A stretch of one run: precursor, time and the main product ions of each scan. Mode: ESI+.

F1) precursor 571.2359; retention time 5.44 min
large (over 20%)	571.233; 295.113; 381.151; 385.143; 299.111
small (up to 20%)	327.160; 531.253; 472.182; 565.191; 297.110; 221.217; 250.105; 281.105; 144.043; 386.144; 421.109; 569.392; 243.130

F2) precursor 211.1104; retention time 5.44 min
large (over 20%)	153.068; 181.068; 167.084; 168.091; 182.071; 141.071; 169.092
small (up to 20%)	179.085; 197.091; 182.115; 152.065; 155.087; 93.069; 129.065; 145.003; 183.113; 150.938; 119.090

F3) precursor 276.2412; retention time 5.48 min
large (over 20%)	276.242; 234.222; 190.133
small (up to 20%)	191.137; 105.068; 204.151; 274.231; 145.101; 188.962; 192.178; 197.099; 169.007; 176.109; 196.187; 157.080; 170.911; 117.070; 122.099

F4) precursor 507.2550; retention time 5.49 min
large (over 20%)	507.260; 333.193; 163.022; 313.142; 488.414; 359.220; 320.104; 446.268; 392.307; 97.064; 148.072; 265.020; 393.239
small (up to 20%)	250.124; 237.227; 364.080; 180.029; 288.235

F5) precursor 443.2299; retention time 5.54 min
large (over 20%)	443.235; 323.146; 195.075; 231.045; 237.107; 209.080; 220.990; 195.007; 213.052; 441.213
small (up to 20%)	207.040; 223.039; 227.081; 264.994; 373.216; 169.105; 205.043; 214.832

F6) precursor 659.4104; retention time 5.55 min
large (over 20%)	659.412; 657.396; 590.701
small (up to 20%)	354.247; 113.057; 341.100; 639.466; 355.130; 431.960; 121.098; 176.104; 336.186; 427.303; 454.046; 454.318; 131.081; 221.141; 136.063

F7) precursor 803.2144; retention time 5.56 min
large (over 20%)	423.088; 425.085
small (up to 20%)	131.049; 801.390; 353.068; 204.075; 349.064; 493.262; 505.233; 316.065; 356.063; 415.253; 183.032; 424.093; 539.115; 152.036; 287.067; 387.139

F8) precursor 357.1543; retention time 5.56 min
large (over 20%)	220.937; 279.228; 200.160; 276.125; 348.766; 142.051; 339.199; 210.055; 253.079; 297.052; 240.049; 288.204; 161.130; 135.116; 228.063; 134.048; 134.923; 219.071

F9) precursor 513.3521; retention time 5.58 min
large (over 20%)	513.357
small (up to 20%)	313.128; 511.347; 364.125; 510.271; 200.024; 392.277; 130.119; 237.052; 152.080; 478.244; 175.147; 209.018; 484.304; 334.098; 336.240; 423.237; 468.260

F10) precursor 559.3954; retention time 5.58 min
large (over 20%)	559.401
small (up to 20%)	557.380; 292.123; 402.173; 272.133; 556.355; 184.073; 271.018; 150.086; 481.370; 214.917; 356.269; 385.214; 137.014; 207.117; 141.968; 281.173; 159.115

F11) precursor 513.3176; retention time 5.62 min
large (over 20%)	513.325; 184.070
small (up to 20%)	104.109; 453.296; 364.688; 510.279; 211.115; 134.074; 511.347; 131.088; 144.965; 282.092; 385.078; 134.113; 207.102; 383.272; 144.044; 239.137

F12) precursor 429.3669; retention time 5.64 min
large (over 20%)	429.367; 116.070; 370.294; 352.286; 158.081; 353.283; 112.076
small (up to 20%)	371.294; 196.862; 411.361; 175.144; 167.069; 114.054; 427.222; 111.116; 254.253; 163.147; 285.185

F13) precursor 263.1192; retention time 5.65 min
large (over 20%)	261.126; 131.001; 156.032; 112.992; 147.030; 149.014
small (up to 20%)	124.046; 203.144; 97.025; 132.008; 197.077; 122.027; 147.124; 221.093; 191.020; 201.008; 165.043; 110.976

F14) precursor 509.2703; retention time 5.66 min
large (over 20%)	509.272
small (up to 20%)	279.045; 104.105; 358.157; 313.093; 153.061; 263.118; 395.702; 95.086; 185.043; 191.036; 248.986; 423.220; 467.273; 278.138; 234.074; 325.978; 483.135

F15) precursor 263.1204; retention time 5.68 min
large (over 20%)	261.131
small (up to 20%)	97.021; 160.073; 130.085; 180.917; 112.987; 191.022; 126.985; 93.073; 167.018; 111.083; 150.013; 233.037; 121.103; 236.201; 149.089; 135.078; 138.968

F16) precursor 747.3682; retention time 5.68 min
large (over 20%)	437.195; 438.200
small (up to 20%)	132.101; 671.234; 332.180; 303.123; 434.097; 432.155; 436.032; 637.346; 351.059; 409.144; 280.169; 426.378; 428.242; 445.277; 263.118; 448.053

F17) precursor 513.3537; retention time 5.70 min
large (over 20%)	513.356
small (up to 20%)	511.339; 311.149; 185.041; 425.303; 336.222; 135.126; 399.321; 245.179; 415.184; 175.047; 104.109; 159.120; 200.041; 345.178; 267.999; 161.089; 506.822

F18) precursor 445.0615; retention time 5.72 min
large (over 20%)	365.105; 347.094
small (up to 20%)	185.040; 366.111; 367.103; 329.086; 203.051; 149.131; 109.103; 186.043; 135.117; 187.151; 348.104; 191.034; 189.007; 203.173; 182.992; 226.072

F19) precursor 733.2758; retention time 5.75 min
large (over 20%)	461.025; 479.038; 733.279; 381.084
small (up to 20%)	462.025; 463.023; 149.130; 653.331; 321.049; 637.369; 415.249; 480.042; 481.030; 637.330; 340.157; 350.158; 363.065; 609.185

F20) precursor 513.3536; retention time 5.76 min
large (over 20%)	513.357
small (up to 20%)	184.072; 511.347; 341.181; 149.132; 399.229; 115.040; 289.148; 475.298; 162.058; 164.112; 288.912; 104.106; 243.214; 121.096; 129.056; 496.346; 428.106

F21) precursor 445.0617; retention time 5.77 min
large (over 20%)	365.105; 347.097
small (up to 20%)	366.107; 185.043; 367.111; 167.033; 348.101; 391.113; 169.108; 203.059; 191.020; 279.254; 143.117; 419.054; 367.155; 129.068; 385.187; 141.107

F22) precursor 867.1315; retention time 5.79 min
large (over 20%)	365.105; 366.109
small (up to 20%)	347.094; 445.064; 367.115; 427.055; 513.351; 463.312; 527.173; 515.399; 392.249; 689.208; 505.076; 446.298; 740.340; 708.230; 591.219; 447.047

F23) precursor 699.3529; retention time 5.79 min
large (over 20%)	699.361; 267.209; 127.075; 175.148; 377.262; 379.037
small (up to 20%)	376.217; 427.062; 311.254; 133.098; 121.107; 307.031; 421.947; 697.343; 355.162; 263.125; 185.128; 320.158

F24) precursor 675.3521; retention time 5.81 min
large (over 20%)	675.358
small (up to 20%)	645.444; 673.276; 672.411; 240.111; 357.205; 372.221; 257.174; 243.217; 353.199; 407.142; 624.472; 163.149; 451.197; 157.086; 394.168; 346.166; 105.069

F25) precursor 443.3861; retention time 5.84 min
large (over 20%)	365.102; 443.382; 147.117; 123.119; 347.095; 161.135; 116.068; 236.149; 251.054; 189.163; 318.195; 375.180; 213.158; 366.296; 225.053; 242.975; 149.132; 318.131

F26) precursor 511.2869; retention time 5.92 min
large (over 20%)	511.287
small (up to 20%)	175.150; 131.083; 181.158; 344.139; 104.111; 311.155; 141.095; 184.124; 493.284; 284.178; 184.076; 359.782; 183.043; 220.150; 338.239; 485.202; 408.146

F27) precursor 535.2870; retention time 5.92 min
large (over 20%)	535.290; 104.105
small (up to 20%)	365.263; 533.376; 472.269; 363.275; 133.107; 175.168; 201.104; 211.124; 184.074; 232.226; 132.104; 270.078; 359.224; 499.674; 337.106; 175.141

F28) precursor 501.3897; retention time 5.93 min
large (over 20%)	501.391
small (up to 20%)	499.380; 203.180; 149.130; 219.177; 193.086; 135.115; 107.055; 218.197; 121.100; 199.116; 215.179; 104.112; 148.053; 237.126; 262.118; 163.106; 375.160

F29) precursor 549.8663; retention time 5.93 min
large (over 20%)	307.909; 305.911; 309.903; 306.910; 194.998
small (up to 20%)	107.049; 253.051; 268.093; 389.299; 529.324; 193.135; 448.096; 293.059; 382.267; 119.003; 228.999; 381.131; 518.148

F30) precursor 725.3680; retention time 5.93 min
large (over 20%)	725.365; 567.787; 152.070
small (up to 20%)	159.085; 226.952; 389.220; 519.146; 167.069; 330.224; 388.165; 559.358; 723.358; 407.113; 589.260; 357.201; 227.081; 391.178; 256.893

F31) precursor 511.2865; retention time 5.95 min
large (over 20%)	511.290
small (up to 20%)	509.308; 280.169; 272.994; 349.231; 422.855; 176.152; 454.201; 414.167; 95.086; 297.165; 441.284; 263.192; 341.034; 382.208; 474.788; 104.102; 270.952

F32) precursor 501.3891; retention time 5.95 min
large (over 20%)	501.393; 499.369; 482.396; 498.359; 251.152; 137.063; 359.170; 333.160; 175.155; 427.381; 309.035; 352.201; 348.187; 375.175
small (up to 20%)	220.928; 337.208; 482.440; 146.979

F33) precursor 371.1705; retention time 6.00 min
large (over 20%)	290.145; 209.118; 293.051; 371.170; 191.032; 200.109
small (up to 20%)	201.010; 183.037; 219.055; 219.015; 343.192; 256.160; 133.102; 311.066; 131.004; 143.005; 292.144; 158.995

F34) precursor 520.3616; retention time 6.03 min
large (over 20%)	520.363
small (up to 20%)	184.069; 458.246; 464.311; 100.113; 140.148; 239.076; 424.773; 347.166; 236.141; 403.064; 363.128; 447.106; 451.497; 518.724; 240.099; 474.335; 130.085

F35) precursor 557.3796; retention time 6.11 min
large (over 20%)	557.382
small (up to 20%)	497.356; 498.362; 178.107; 249.145; 490.279; 555.367; 180.029; 321.170; 499.367; 376.163; 339.196; 453.152; 116.112; 393.271; 377.809; 537.294; 541.323

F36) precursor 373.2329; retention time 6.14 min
large (over 20%)	142.938; 304.993; 149.021; 187.142; 185.040; 353.245; 151.112
small (up to 20%)	175.144; 159.004; 109.099; 154.072; 203.046; 150.995; 361.200; 167.033; 353.185; 161.130; 107.086

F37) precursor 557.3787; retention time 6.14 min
large (over 20%)	557.380; 555.367
small (up to 20%)	499.341; 249.131; 497.362; 117.070; 384.676; 133.105; 290.161; 114.918; 189.124; 268.896; 540.436; 263.128; 318.167; 267.143; 423.183; 343.077

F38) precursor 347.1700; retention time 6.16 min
large (over 20%)	289.153; 345.202; 331.260; 303.268; 293.052; 197.099; 233.096; 156.033; 219.051; 133.102; 311.064; 307.162; 266.144; 234.094; 235.127; 123.119; 201.089; 131.001

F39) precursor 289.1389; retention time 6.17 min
large (over 20%)	233.093; 177.028; 171.111; 131.001; 175.076; 131.087; 234.091; 161.130; 178.028; 120.967; 91.059; 251.101; 149.014; 217.041
small (up to 20%)	181.038; 169.098; 183.038; 238.132

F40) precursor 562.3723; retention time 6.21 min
large (over 20%)	562.378; 104.108; 294.237; 497.355; 289.154; 377.280
small (up to 20%)	95.086; 414.812; 502.294; 397.070; 167.085; 373.097; 97.103; 423.036; 307.122; 132.098; 181.131; 307.160

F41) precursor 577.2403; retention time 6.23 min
large (over 20%)	304.991
small (up to 20%)	577.243; 306.986; 305.994; 513.301; 142.939; 516.269; 323.160; 223.054; 237.027; 165.010; 245.224; 267.166; 304.943; 417.666; 366.682; 571.283; 529.272

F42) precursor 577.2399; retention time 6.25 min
large (over 20%)	304.991; 577.242
small (up to 20%)	306.989; 305.999; 142.941; 104.992; 315.196; 104.106; 475.198; 224.122; 121.101; 266.912; 485.203; 130.999; 324.001; 389.193; 246.237; 443.138

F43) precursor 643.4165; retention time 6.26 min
large (over 20%)	643.420
small (up to 20%)	304.989; 577.239; 291.130; 315.194; 641.360; 287.098; 352.164; 337.161; 463.372; 327.273; 368.082; 610.389; 641.451; 577.285; 214.095; 439.059; 309.200

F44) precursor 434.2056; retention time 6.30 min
large (over 20%)	434.208; 338.208; 374.185; 375.191; 376.178
small (up to 20%)	258.147; 339.215; 277.157; 156.035; 199.075; 253.162; 105.067; 377.187; 427.217; 117.066; 159.030; 150.092; 246.184

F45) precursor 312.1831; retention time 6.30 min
large (over 20%)	136.993; 173.012; 163.005; 155.001; 123.117; 277.144; 111.045; 227.128; 145.102; 149.135; 259.133; 117.066; 98.984; 146.107; 156.062; 137.014; 161.024; 264.314

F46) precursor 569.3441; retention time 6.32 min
large (over 20%)	569.346
small (up to 20%)	448.238; 552.340; 501.381; 551.342; 109.101; 510.331; 497.197; 324.951; 373.201; 422.274; 509.317; 403.204; 366.221; 265.149; 384.117; 451.032; 507.117

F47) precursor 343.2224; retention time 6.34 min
large (over 20%)	155.084; 141.071; 155.047; 107.088; 131.087; 197.099; 117.072; 235.148; 212.142; 179.083; 168.092; 211.146; 291.158; 119.088; 143.086; 183.113; 181.100
small (up to 20%)	161.099

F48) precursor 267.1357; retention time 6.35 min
large (over 20%)	178.076; 191.084; 165.068; 192.092; 179.083; 98.984; 153.067; 166.075; 115.054; 154.076
small (up to 20%)	129.071; 152.060; 207.116; 128.058; 141.068; 117.070; 155.088; 155.060

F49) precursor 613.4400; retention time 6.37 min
large (over 20%)	226.216; 613.438; 143.142; 429.258; 227.222; 300.168; 318.186; 347.219
small (up to 20%)	582.419; 315.186; 137.127; 349.227; 581.421; 158.116; 209.116; 232.909; 475.181; 119.081

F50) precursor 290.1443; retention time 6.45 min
large (over 20%)	131.001; 156.035; 177.001; 209.119; 147.032; 182.993; 121.104; 147.113; 177.025; 123.115; 191.021; 203.020; 227.024; 105.073; 217.028; 131.022; 149.011; 223.048

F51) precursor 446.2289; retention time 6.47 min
large (over 20%)	446.232; 237.120; 403.192
small (up to 20%)	189.105; 299.217; 332.290; 123.078; 123.009; 413.192; 107.049; 103.053; 291.226; 426.366; 231.212; 358.139; 144.102; 154.055; 161.133

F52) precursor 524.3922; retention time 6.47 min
large (over 20%)	524.394; 465.298; 466.303
small (up to 20%)	522.377; 145.110; 434.471; 236.148; 184.075; 209.124; 399.175; 456.220; 224.080; 239.116; 274.924; 233.073; 457.198; 189.163; 211.922

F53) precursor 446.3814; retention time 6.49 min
large (over 20%)	446.383
small (up to 20%)	111.081; 293.053; 325.112; 317.145; 105.075; 377.194; 107.973; 144.110; 427.332; 231.175; 269.069; 210.136; 367.303; 138.092; 181.019; 208.110; 259.137

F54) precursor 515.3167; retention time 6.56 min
large (over 20%)	515.318
small (up to 20%)	513.357; 459.274; 325.109; 397.276; 377.701; 246.896; 512.346; 459.316; 308.172; 203.050; 485.272; 498.376; 239.119; 399.291; 370.192; 225.160; 412.294

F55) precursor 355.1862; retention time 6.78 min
large (over 20%)	309.117; 327.123; 121.103; 111.079; 247.241; 109.118; 169.102; 152.073; 240.031
small (up to 20%)	141.092; 214.063; 243.066; 327.154; 340.191; 117.072; 128.059; 135.118; 197.019

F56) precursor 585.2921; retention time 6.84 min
large (over 20%)	315.134; 316.137
small (up to 20%)	313.117; 500.376; 313.167; 208.095; 311.098; 501.384; 325.125; 212.079; 235.135; 301.124; 301.148; 229.186; 217.108; 310.209; 120.078; 375.249

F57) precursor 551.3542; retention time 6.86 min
large (over 20%)	551.358
small (up to 20%)	184.069; 150.055; 268.110; 309.113; 159.085; 316.133; 436.257; 115.053; 182.070; 531.172; 227.055; 120.028; 315.135; 391.183; 352.138; 287.150; 513.299

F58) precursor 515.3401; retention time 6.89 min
large (over 20%)	402.261; 515.347; 403.263; 243.034
small (up to 20%)	145.063; 173.082; 320.849; 250.178; 425.327; 175.956; 197.044; 439.138; 381.295; 513.336; 315.127; 135.116; 217.122; 362.980

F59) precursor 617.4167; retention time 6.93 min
large (over 20%)	109.101; 147.078; 135.080; 133.102; 233.152; 261.156; 159.079; 405.406; 148.083
small (up to 20%)	145.099; 143.084; 171.115; 213.127; 183.115; 373.255; 191.143; 217.161; 137.097

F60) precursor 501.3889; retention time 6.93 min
large (over 20%)	501.392; 499.374
small (up to 20%)	384.161; 191.140; 285.777; 377.210; 470.278; 141.071; 307.170; 473.269; 315.139; 499.322; 338.188; 227.174; 241.173; 462.392; 163.109; 234.199

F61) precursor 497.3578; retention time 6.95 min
large (over 20%)	497.360; 495.347
small (up to 20%)	455.312; 315.128; 436.277; 104.109; 272.163; 173.078; 426.300; 367.222; 161.091; 396.320; 295.155; 294.205; 395.263; 439.296; 486.338; 159.965

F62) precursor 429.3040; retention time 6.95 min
large (over 20%)	301.215; 121.099; 311.290; 283.208; 255.205; 161.133; 265.192; 201.170; 241.201; 189.125; 105.071; 209.127; 239.177; 165.125; 255.183; 159.116; 163.110; 145.101

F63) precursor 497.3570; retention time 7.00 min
large (over 20%)	497.362; 495.342
small (up to 20%)	194.119; 435.342; 168.079; 217.119; 135.080; 439.308; 180.040; 155.067; 437.313; 479.341; 175.110; 309.129; 363.287; 151.041; 196.991; 415.087

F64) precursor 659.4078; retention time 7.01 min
large (over 20%)	659.417; 389.193; 355.228; 371.191; 359.212; 330.206; 657.268; 360.221
small (up to 20%)	309.142; 354.218; 238.163; 329.217; 372.244; 531.305; 390.200; 258.996; 158.967; 327.124

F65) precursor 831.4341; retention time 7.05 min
large (over 20%)	495.344; 496.352; 831.438
small (up to 20%)	497.357; 501.064; 421.280; 364.206; 260.000; 496.260; 493.324; 195.099; 549.295; 367.281; 498.363; 358.233; 327.230; 377.214; 754.370

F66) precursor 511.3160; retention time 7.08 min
large (over 20%)	511.321; 236.152
small (up to 20%)	227.109; 105.074; 249.179; 219.169; 371.216; 170.106; 283.160; 165.125; 154.122; 187.083; 480.519; 299.242; 387.218; 496.393; 163.145; 403.229

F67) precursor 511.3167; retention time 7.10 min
large (over 20%)	511.323; 411.233; 95.096; 469.233; 286.148; 275.139; 205.166; 366.374
small (up to 20%)	509.317; 186.061; 187.066; 349.183; 469.149; 97.027; 140.106; 367.686; 112.084; 309.113

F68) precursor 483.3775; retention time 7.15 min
large (over 20%)	483.382
small (up to 20%)	437.342; 265.002; 481.357; 362.897; 147.091; 203.045; 438.355; 169.108; 246.991; 248.169; 465.399; 397.221; 480.184; 131.090; 159.005; 110.976; 142.831

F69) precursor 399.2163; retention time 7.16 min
large (over 20%)	159.008
small (up to 20%)	313.184; 157.999; 312.178; 160.014; 315.177; 269.148; 302.117; 101.091; 137.138; 145.099; 266.000; 370.278; 121.099; 207.135; 240.179; 107.088; 287.192

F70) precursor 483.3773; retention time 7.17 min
large (over 20%)	483.382
small (up to 20%)	437.344; 438.333; 481.256; 481.359; 277.104; 481.323; 237.080; 142.007; 227.148; 274.124; 308.194; 216.107; 244.990; 183.046; 408.268; 197.008; 387.194

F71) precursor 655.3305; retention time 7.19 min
large (over 20%)	655.336; 361.233; 653.425
small (up to 20%)	358.245; 329.210; 653.407; 321.183; 551.284; 403.205; 315.198; 357.240; 368.701; 328.978; 180.008; 319.161; 452.153; 195.118; 455.273

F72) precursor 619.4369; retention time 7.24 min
large (over 20%)	619.439
small (up to 20%)	147.084; 115.040; 405.393; 319.159; 189.092; 149.128; 109.100; 123.060; 163.119; 174.137; 119.084; 186.137; 262.177; 143.083; 207.132; 387.386; 161.097

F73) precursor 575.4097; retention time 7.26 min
large (over 20%)	575.415
small (up to 20%)	379.388; 305.114; 139.148; 179.176; 307.132; 123.117; 292.141; 111.117; 125.132; 291.135; 571.232; 114.135; 573.267; 169.196; 191.136; 300.244; 319.170

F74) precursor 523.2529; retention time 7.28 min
large (over 20%)	523.255
small (up to 20%)	521.320; 521.236; 481.332; 184.955; 455.271; 296.240; 257.120; 268.153; 468.390; 484.440; 173.078; 230.094; 463.330; 143.085; 234.129; 321.174; 319.162

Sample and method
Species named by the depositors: Scleractinia
Acquired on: maXis
Preparation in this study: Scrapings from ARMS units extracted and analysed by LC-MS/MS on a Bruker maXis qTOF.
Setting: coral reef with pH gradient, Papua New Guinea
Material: ARMS unit scrapings
Method: maXis qTOF LC-MS
Title: Papua New Guinea pH gradient ARMS
MassIVE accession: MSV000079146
